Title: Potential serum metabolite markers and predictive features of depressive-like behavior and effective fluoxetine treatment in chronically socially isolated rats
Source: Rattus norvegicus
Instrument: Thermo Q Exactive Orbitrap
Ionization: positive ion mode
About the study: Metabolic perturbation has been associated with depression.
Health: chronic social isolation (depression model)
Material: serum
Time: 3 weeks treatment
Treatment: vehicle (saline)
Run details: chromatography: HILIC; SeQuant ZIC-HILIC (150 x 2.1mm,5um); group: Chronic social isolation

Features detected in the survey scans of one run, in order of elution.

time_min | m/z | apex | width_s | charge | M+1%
4.66 | 691.1138 | 6.6e4 | 20 | 1 | 40
4.66 | 214.0163 | 5.7e4 | 23 | - | -
4.66 | 462.2661 | 5.6e4 | 27 | - | -
4.66 | 249.1012 | 5.3e4 | 13 | - | -
4.66 | 129.1384 | 4.8e4 | 47 | - | -
4.66 | 391.3391 | 4.2e4 | 23 | - | -
4.66 | 338.2315 | 4.1e4 | 20 | - | -
4.66 | 230.2111 | 3.8e4 | 17 | - | -
4.66 | 194.0921 | 3.7e4 | 20 | - | -
4.66 | 116.0492 | 3.7e4 | 17 | - | -
4.66 | 60.0809 | 3.5e4 | 33 | - | -
4.66 | 364.0951 | 3.5e4 | 20 | - | -
4.66 | 298.3461 | 3.3e4 | 47 | - | -
4.66 | 265.0964 | 3.0e4 | 13 | - | -
4.66 | 483.0602 | 2.9e4 | 20 | - | -
4.66 | 147.9834 | 2.6e4 | 90 | - | -
4.66 | 147.0913 | 2.1e4 | 30 | - | -
4.71 | 83.0515 | 9.7e4 | 13 | - | -
4.71 | 131.0449 | 5.5e4 | 13 | - | -
4.71 | 713.0945 | 4.4e4 | 23 | - | -
4.71 | 134.0423 | 3.1e4 | 17 | - | -
4.77 | 136.0391 | 1.4e5 | 23 | - | -
4.77 | 154.0496 | 6.9e4 | 30 | - | -
4.77 | 369.0852 | 6.1e4 | 13 | - | -
4.77 | 234.0061 | 4.5e4 | 20 | - | -
4.82 | 121.0394 | 5.2e5 | 17 | 1 | 6
4.82 | 84.0573 | 4.0e5 | 40 | - | -
4.82 | 297.1007 | 2.4e5 | 27 | - | -
4.82 | 331.2119 | 2.3e5 | 23 | 1 | 18
4.82 | 184.0965 | 2.1e5 | 20 | 1 | 10
4.82 | 190.1335 | 1.9e5 | 23 | - | -
4.82 | 140.0472 | 7.4e4 | 13 | - | -
4.82 | 374.0406 | 5.3e4 | 13 | - | -
4.82 | 156.0417 | 4.5e4 | 30 | - | -
4.82 | 209.0724 | 3.7e4 | 13 | - | -
4.88 | 240.1143 | 4.7e5 | 17 | 1 | 13
4.88 | 98.0599 | 3.0e5 | 185 | - | -
4.88 | 308.1167 | 2.6e5 | 17 | 1 | 11
4.88 | 137.0456 | 2.6e5 | 13 | - | -
4.88 | 176.1642 | 5.3e4 | 17 | - | -
4.88 | 257.9800 | 4.8e4 | 13 | - | -
4.88 | 345.1216 | 4.7e4 | 13 | - | -
4.88 | 199.1438 | 4.6e4 | 17 | - | -
4.88 | 191.0812 | 4.3e4 | 13 | - | -
4.88 | 103.9551 | 3.2e4 | 133 | - | -
4.88 | 296.1153 | 2.9e4 | 20 | - | -
4.88 | 97.0394 | 2.4e4 | 100 | - | -
4.88 | 278.1048 | 2.2e4 | 13 | - | -
4.94 | 301.1387 | 8.5e4 | 23 | - | -
4.94 | 280.1536 | 7.0e4 | 17 | - | -
4.94 | 405.1833 | 5.5e4 | 20 | - | -
4.94 | 252.1952 | 5.4e4 | 20 | - | -
4.94 | 124.0755 | 4.5e4 | 60 | - | -
4.94 | 149.1072 | 2.4e4 | 63 | - | -
4.94 | 234.1847 | 1.8e4 | 13 | - | -
4.99 | 219.1739 | 7.6e5 | 17 | 1 | 15
4.99 | 225.1229 | 5.3e5 | 17 | 1 | 11
4.99 | 177.0391 | 4.2e5 | 23 | 1 | 8
4.99 | 194.0656 | 3.9e5 | 23 | 1 | 7
4.99 | 243.1334 | 2.2e5 | 17 | - | -
4.99 | 291.0485 | 1.2e5 | 23 | - | -
4.99 | 199.0210 | 1.1e5 | 23 | - | -
4.99 | 340.2506 | 9.8e4 | 17 | - | -
4.99 | 250.0374 | 7.3e4 | 23 | - | -
4.99 | 180.1016 | 6.3e4 | 30 | - | -
4.99 | 585.2690 | 6.0e4 | 13 | - | -
4.99 | 137.0586 | 5.2e4 | 13 | - | -
4.99 | 379.2065 | 3.5e4 | 13 | - | -
4.99 | 95.0126 | 3.2e4 | 13 | - | -
4.99 | 458.2011 | 3.1e4 | 23 | - | -
4.99 | 296.0038 | 2.9e4 | 20 | - | -
4.99 | 572.3414 | 2.7e4 | 20 | - | -
4.99 | 265.1102 | 2.4e4 | 43 | - | -
4.99 | 207.1489 | 2.4e4 | 17 | - | -
4.99 | 192.0765 | 2.3e4 | 17 | - | -
4.99 | 274.0223 | 2.3e4 | 13 | - | -
4.99 | 279.0967 | 2.2e4 | 13 | - | -
4.99 | 423.2739 | 2.0e4 | 30 | - | -
4.99 | 173.0782 | 2.0e4 | 13 | - | -
4.99 | 140.0700 | 2.0e4 | 37 | - | -
4.99 | 285.3338 | 2.0e4 | 43 | - | -
4.99 | 83.0411 | 1.9e4 | 20 | - | -
4.99 | 172.1329 | 1.9e4 | 17 | - | -
4.99 | 208.0967 | 1.9e4 | 37 | - | -
5.05 | 204.1380 | 2.2e5 | 17 | - | -
5.05 | 129.0180 | 9.1e4 | 20 | - | -
5.05 | 141.0180 | 3.7e4 | 20 | - | -
5.05 | 136.1119 | 3.4e4 | 17 | - | -
5.05 | 113.0232 | 2.6e4 | 17 | - | -
5.05 | 111.0075 | 2.1e4 | 17 | - | -
5.10 | 173.0958 | 5.3e4 | 13 | - | -
5.10 | 260.1487 | 3.7e4 | 23 | - | -
5.16 | 325.0845 | 2.2e5 | 27 | 1 | 16
5.16 | 283.1105 | 9.7e4 | 20 | - | -
5.16 | 347.0665 | 6.5e4 | 20 | - | -
5.16 | 537.1331 | 5.2e4 | 13 | - | -
5.16 | 231.0971 | 3.1e4 | 20 | - | -
5.21 | 229.1178 | 1.2e6 | 17 | 1 | 8
5.21 | 130.0497 | 1.1e6 | 17 | 1 | 6
5.21 | 211.0685 | 7.3e5 | 17 | 1 | 7
